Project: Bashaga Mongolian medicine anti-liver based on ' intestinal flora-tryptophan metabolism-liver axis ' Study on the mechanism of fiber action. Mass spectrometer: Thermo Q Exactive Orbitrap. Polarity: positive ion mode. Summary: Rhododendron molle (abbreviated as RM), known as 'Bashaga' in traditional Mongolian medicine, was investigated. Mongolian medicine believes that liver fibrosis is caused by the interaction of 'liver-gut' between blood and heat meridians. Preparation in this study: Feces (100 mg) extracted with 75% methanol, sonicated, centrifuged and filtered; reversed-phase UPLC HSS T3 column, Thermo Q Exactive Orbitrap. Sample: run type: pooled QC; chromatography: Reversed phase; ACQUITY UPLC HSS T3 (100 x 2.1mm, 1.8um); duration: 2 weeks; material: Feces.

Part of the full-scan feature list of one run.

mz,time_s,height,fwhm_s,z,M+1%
358.332,386,7.4e5,9,-,-
311.699,386,7.1e5,11,-,-
514.318,386,6.5e5,13,-,-
468.260,386,5.2e5,9,-,-
631.359,386,4.8e5,28,-,-
231.175,386,3.5e5,17,-,-
862.500,386,2.7e5,15,-,-
566.349,386,2.5e5,9,-,-
343.264,386,2.4e5,11,-,-
320.685,386,2.3e5,11,-,-
326.306,386,2.1e5,13,-,-
328.321,388,2.3e6,11,1,21
310.311,388,1.5e6,9,-,-
400.379,388,5.9e5,6,-,-
517.351,388,3.8e5,39,1,32
411.289,388,3.3e5,9,-,-
599.393,390,3.6e5,13,-,-
112.520,390,3.0e5,17,-,-
387.326,390,2.0e5,19,-,-
387.252,390,1.9e5,22,-,-
200.250,390,1.7e5,15,-,-
326.378,393,2.4e6,6,1,24
251.128,393,1.3e6,6,-,-
260.129,393,8.1e5,9,2,19
516.442,393,8.0e5,9,-,-
219.175,393,7.8e5,15,-,-
268.115,393,6.2e5,9,-,-
337.274,393,5.0e5,9,-,-
110.068,393,4.6e5,11,-,-
391.336,393,4.2e5,11,-,-
494.198,393,3.7e5,11,-,-
476.208,393,3.6e5,6,-,-
268.263,393,3.6e5,17,-,-
901.528,393,3.4e5,13,-,-
269.115,393,3.4e5,15,-,-
484.242,393,3.3e5,9,-,-
280.642,393,3.2e5,13,-,-
583.184,393,3.1e5,9,-,-
289.629,393,2.9e5,19,-,-
537.224,393,2.9e5,17,-,-
